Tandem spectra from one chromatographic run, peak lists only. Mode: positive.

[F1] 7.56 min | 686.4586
686.456/0.156;408.310/0.042;391.284/1.000;340.293/0.091;339.292/0.048;279.158/0.312;205.084/0.064;167.033/0.075;149.023/0.260

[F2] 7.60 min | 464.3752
464.372/1.000;447.342/0.043;447.106/0.224;429.385/0.042;429.091/0.104;149.023/0.037;88.112/0.071;74.098/0.828

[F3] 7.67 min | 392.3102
280.164/0.085;279.160/0.052;168.037/0.076;167.034/0.149;150.026/0.508;149.023/1.000

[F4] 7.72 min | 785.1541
726.548/0.108;644.617/0.170;644.585/0.421;644.565/0.068;643.616/0.323;643.590/0.323;642.607/0.068;623.614/0.385;604.629/0.099;185.081/0.237;184.071/1.000

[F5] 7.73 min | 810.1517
810.155/0.074;751.581/1.000;750.577/0.659;627.587/0.457;626.582/0.469;184.074/0.112

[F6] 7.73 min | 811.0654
752.586/0.115;751.580/1.000;750.574/0.103;628.586/0.048;627.588/0.535;626.581/0.082;184.073/0.074

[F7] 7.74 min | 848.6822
790.633/1.000;789.576/0.046;184.073/0.148

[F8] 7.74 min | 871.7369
871.734/0.181;813.685/1.000;184.073/0.134

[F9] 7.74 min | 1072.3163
1072.314/1.000;1037.288/0.045;1037.246/0.118;835.670/0.030;810.639/0.029;809.643/0.033;665.464/0.045;519.140/0.052;503.110/0.076;445.123/0.136;429.101/0.044;429.086/0.065;371.106/0.105;371.089/0.093;355.067/0.211;341.017/0.047;295.104/0.053;281.055/0.039

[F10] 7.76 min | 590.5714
590.571/1.000;588.702/0.015;573.403/0.033;573.381/0.014;391.344/0.022;377.329/0.039;291.233/0.028;250.254/0.017;195.123/0.226;151.095/0.011;133.085/0.034;89.059/0.017

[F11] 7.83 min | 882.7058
882.700/0.465;844.555/0.047;824.649/1.000;824.556/0.070;184.071/0.070

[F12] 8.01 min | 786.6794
768.659/1.000;624.623/0.044;606.609/0.261;605.605/0.085;588.597/0.080;265.271/0.088;264.268/0.089;184.073/0.480

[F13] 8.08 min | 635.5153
635.516/1.000;577.504/0.025;545.455/0.025;488.424/0.128;487.417/0.023;430.374/0.022;292.233/0.018;247.204/0.025;88.107/0.037;59.071/0.032;59.062/0.108

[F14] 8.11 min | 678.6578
661.450/1.000;643.631/0.077;618.405/0.113;618.190/0.113;618.171/0.553;602.600/0.427;602.554/0.074;580.565/0.109;580.543/0.898;580.510/0.304;563.531/0.072;370.349/0.370;369.356/0.305;291.231/0.116;291.223/0.052;88.113/0.409;59.063/0.662

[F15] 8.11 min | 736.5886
736.580/0.958;719.565/0.496;701.559/0.107;369.350/1.000;351.218/0.186;333.207/0.063;315.194/0.045

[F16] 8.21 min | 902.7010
902.691/1.000;844.680/0.143;843.603/0.034;842.636/0.023;820.668/0.043;815.694/0.400;184.073/0.080

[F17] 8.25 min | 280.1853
206.089/0.151;205.085/0.057;150.027/0.973;149.023/1.000;122.031/0.043;121.028/0.046

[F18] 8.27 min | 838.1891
838.183/0.077;779.611/1.000;778.603/0.454;655.615/0.450;654.615/0.239

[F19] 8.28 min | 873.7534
855.701/0.054;815.703/1.000;813.540/0.120;786.600/0.581;595.461/0.056;268.976/0.055;184.073/0.175

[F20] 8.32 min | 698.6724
681.573/0.107;681.511/0.056;681.472/0.075;680.674/0.048;663.586/0.111;663.555/0.105;657.165/0.079;640.616/0.114;639.160/0.460;638.161/0.119;622.603/0.059;601.517/0.045;595.169/0.050;583.540/0.067;369.352/1.000;295.223/0.118;88.113/0.154;59.063/0.123

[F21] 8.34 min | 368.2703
368.267/0.580;323.310/0.048;266.985/0.088;199.968/0.054;90.118/0.065;89.116/0.470;88.113/1.000

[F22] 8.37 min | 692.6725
414.270/1.000;413.264/0.662;302.144/0.228;301.142/0.316

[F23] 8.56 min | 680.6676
680.666/1.000;663.454/0.545;607.388/0.189;604.600/0.030;551.330/0.094;495.267/0.084;369.350/0.028;59.063/0.094

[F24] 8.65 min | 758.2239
758.222/1.000;503.107/0.089;429.088/0.066;415.038/0.031;355.068/0.033;341.018/0.047;281.051/0.106;221.083/0.025;207.030/0.009;184.072/0.170;147.065/0.010

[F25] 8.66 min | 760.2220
760.216/1.000;619.603/0.012;505.102/0.044;504.100/0.011;503.107/0.013;431.090/0.024;430.088/0.011;429.087/0.022;417.035/0.015;357.073/0.011;356.075/0.011;343.014/0.014;341.019/0.015;283.051/0.026;282.053/0.017;281.050/0.043;221.085/0.017;184.073/0.158

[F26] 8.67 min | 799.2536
799.242/1.000;781.675/0.042;781.560/0.037;737.475/0.036;737.451/0.059;737.422/0.045;698.567/0.045;408.312/0.074;392.285/0.738;391.285/0.741;280.166/0.039;279.159/0.065;184.073/0.068;167.033/0.077;150.026/0.058;149.024/0.177;59.065/0.056

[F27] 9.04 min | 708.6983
708.699/1.000;691.715/0.025;691.481/0.062;690.704/0.026;632.637/0.047;603.517/0.020;593.540/0.032;593.515/0.036;593.492/0.024;575.502/0.029;430.241/0.034;409.331/0.034;385.349/0.039;371.360/0.024;370.363/0.039;369.347/0.055;88.113/0.057;59.062/0.086

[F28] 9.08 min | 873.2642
873.266/1.000;786.600/0.314;184.072/0.034;59.063/0.038

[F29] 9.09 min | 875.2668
875.269/1.000;857.700/0.016;788.623/0.149;787.604/0.027;185.074/0.031;184.074/0.249;59.063/0.039

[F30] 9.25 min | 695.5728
695.579/1.000;580.539/0.555;369.352/0.348;327.240/0.057

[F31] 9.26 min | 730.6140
730.605/0.539;695.576/0.233;369.352/1.000;367.336/0.074

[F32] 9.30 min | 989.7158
989.727/0.518;711.567/1.000

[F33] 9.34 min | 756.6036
756.607/1.000;696.585/0.265;416.310/0.012;397.288/0.015;337.240/0.119

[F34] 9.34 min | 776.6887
759.728/0.093;759.688/0.042;740.642/0.042;716.564/0.041;716.471/0.110;680.596/0.085;675.659/0.242;640.626/1.000;369.349/0.041;360.351/0.081;119.025/0.050;88.112/0.271

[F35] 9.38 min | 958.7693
958.769/0.598;680.621/1.000;301.141/0.272

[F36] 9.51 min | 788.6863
788.679/1.000;786.173/0.007;771.648/0.007;770.772/0.007;770.727/0.009;687.581/0.010;687.553/0.007;601.519/0.028;575.509/0.021;573.503/0.008;573.477/0.017;517.432/0.009;491.412/0.024;489.400/0.011;369.354/0.009;185.078/0.017;184.073/0.134;102.128/0.151

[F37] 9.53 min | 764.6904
764.688/1.000;746.738/0.011;682.640/0.021;663.451/0.011;618.160/0.013;617.181/0.084;579.533/0.230;413.267/0.017;369.346/0.014;102.127/0.203;101.108/0.011

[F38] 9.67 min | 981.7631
981.769/1.000;965.240/0.014;505.105/0.047;504.106/0.039;503.107/0.052;431.088/0.049;430.089/0.045;429.370/0.014;429.091/0.071;357.070/0.021;356.073/0.025;355.074/0.055;341.017/0.024;283.049/0.020;282.052/0.018;281.051/0.065;221.083/0.031;59.063/0.026

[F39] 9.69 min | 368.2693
368.267/0.443;266.978/0.112;90.118/0.074;89.115/0.463;88.112/1.000

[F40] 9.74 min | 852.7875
852.784/0.888;835.670/0.138;834.767/1.000;817.658/0.354;801.654/0.049;801.617/0.154;579.550/0.067;579.521/0.143;551.503/0.062;549.348/0.079;530.527/0.173;264.270/0.193

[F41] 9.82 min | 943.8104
940.746/0.102;926.734/0.705;908.722/0.071;648.508/0.159;647.503/0.076;646.492/0.311;645.489/0.142;624.508/1.000;623.505/0.610;622.493/0.919;621.489/0.556;598.492/0.322;597.489/0.194;338.279/0.148;337.275/0.265;287.238/0.070;285.222/0.076;269.227/0.068

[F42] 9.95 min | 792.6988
792.705/1.000;790.139/0.007;775.675/0.008;603.545/0.007;603.527/0.022;577.518/0.076;575.506/0.088;549.488/0.064;547.474/0.074;535.479/0.016;533.464/0.009;523.473/0.018;521.457/0.151;519.440/0.124;495.440/0.113;493.431/0.063;491.407/0.018;313.271/0.007

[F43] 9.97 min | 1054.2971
1054.292/1.000;1037.277/0.014;769.654/0.005;577.129/0.017;503.105/0.049;429.086/0.051;415.035/0.013;355.070/0.091;341.017/0.010;295.103/0.009;281.051/0.037;221.085/0.024;207.032/0.006;185.077/0.007;184.072/0.048

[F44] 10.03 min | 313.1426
296.208/0.056;269.034/0.042;239.082/0.075;205.083/0.302;149.022/1.000;105.031/0.068;91.055/0.650

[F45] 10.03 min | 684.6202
684.622/1.000;667.681/0.021;667.624/0.025;667.586/0.022;666.612/0.025;649.589/0.120;467.412/0.053;439.378/0.036;428.354/0.028;369.352/0.492;161.132/0.022

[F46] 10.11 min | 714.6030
714.601/0.480;385.343/0.056;369.351/1.000;367.337/0.115

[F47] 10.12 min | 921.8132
918.825/0.086;904.746/0.613;650.521/0.083;648.506/0.489;647.502/0.239;626.521/0.080;624.505/0.395;623.502/0.210;622.489/0.120;602.521/0.133;601.516/0.068;600.505/0.187;599.501/0.107;576.504/1.000;575.501/0.803;313.273/0.073;312.240/0.075;311.236/0.128

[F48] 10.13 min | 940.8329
940.822/1.000;923.755/0.007;629.571/0.009;629.546/0.015;627.549/0.005;627.526/0.009;625.512/0.039;603.529/0.011;88.113/0.120

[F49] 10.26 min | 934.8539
917.763/0.176;916.850/1.000;852.712/0.049;649.523/0.058;647.503/0.106;637.520/0.086;635.505/0.062;625.519/0.055;613.519/0.107;612.608/0.161;606.613/0.042;589.518/0.660;264.269/0.103

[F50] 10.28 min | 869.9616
853.761/0.139;852.716/0.209;834.782/0.276;811.690/0.068;811.651/0.136;811.618/0.971;782.579/1.000;598.489/0.175;597.473/0.262;575.512/0.286;184.074/0.291

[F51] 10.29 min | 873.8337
870.986/0.082;856.746/0.953;838.738/0.145;602.521/0.302;601.519/0.142;600.506/0.959;599.502/0.664;578.521/0.418;577.518/0.238;576.505/1.000;575.502/0.785;574.491/0.449;573.488/0.267;313.274/0.052;264.241/0.040;263.237/0.077;261.222/0.062

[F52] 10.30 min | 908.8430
890.832/1.000;604.600/0.238;586.592/0.159;264.268/0.147

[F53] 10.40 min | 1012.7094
954.749/0.208;930.766/1.000;927.742/0.082;854.721/0.049

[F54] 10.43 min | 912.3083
912.315/1.000;895.771/0.024;894.859/0.010;615.533/0.027;613.889/0.022;613.510/0.015;612.882/0.073;611.876/0.112;610.870/0.138;609.865/0.202;608.858/0.222;607.852/0.218;601.519/0.019;589.522/0.014;577.518/0.012;575.506/0.016

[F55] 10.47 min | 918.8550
615.899/0.121;614.891/0.619;613.888/1.000;612.884/0.178

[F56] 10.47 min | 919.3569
919.350/1.000;916.419/0.039;615.901/0.202;614.892/0.825;613.888/0.627;612.886/0.135

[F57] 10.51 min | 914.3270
914.324/1.000;613.891/0.091;612.884/0.204;611.878/0.343;610.873/0.415;609.865/0.374;608.859/0.045

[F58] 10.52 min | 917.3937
614.894/0.140;613.889/0.795;612.882/1.000;611.878/0.216

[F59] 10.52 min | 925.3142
925.316/1.000;908.771/0.165;652.536/0.088;651.531/0.043;628.541/0.027;626.522/0.104;625.517/0.071;624.504/0.043;623.502/0.033;606.552/0.040;605.552/0.027;604.538/0.159;603.534/0.126;580.534/0.038;579.532/0.039;578.518/0.305;577.518/0.237;313.252/0.022

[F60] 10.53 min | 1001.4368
1001.437/1.000;984.831/0.010;984.798/0.010;958.826/0.010;923.298/0.011;919.285/0.032;727.545/0.009;700.526/0.013;680.583/0.009;680.562/0.011;679.575/0.009;656.570/0.022;655.564/0.019;654.541/0.009;652.530/0.008;651.544/0.012;628.537/0.019;102.128/0.140

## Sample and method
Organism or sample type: Mus musculus
Time: 16 weeks of age
Material: plasma
Treatment: high-fat diet
Strain: C57BL/6
Data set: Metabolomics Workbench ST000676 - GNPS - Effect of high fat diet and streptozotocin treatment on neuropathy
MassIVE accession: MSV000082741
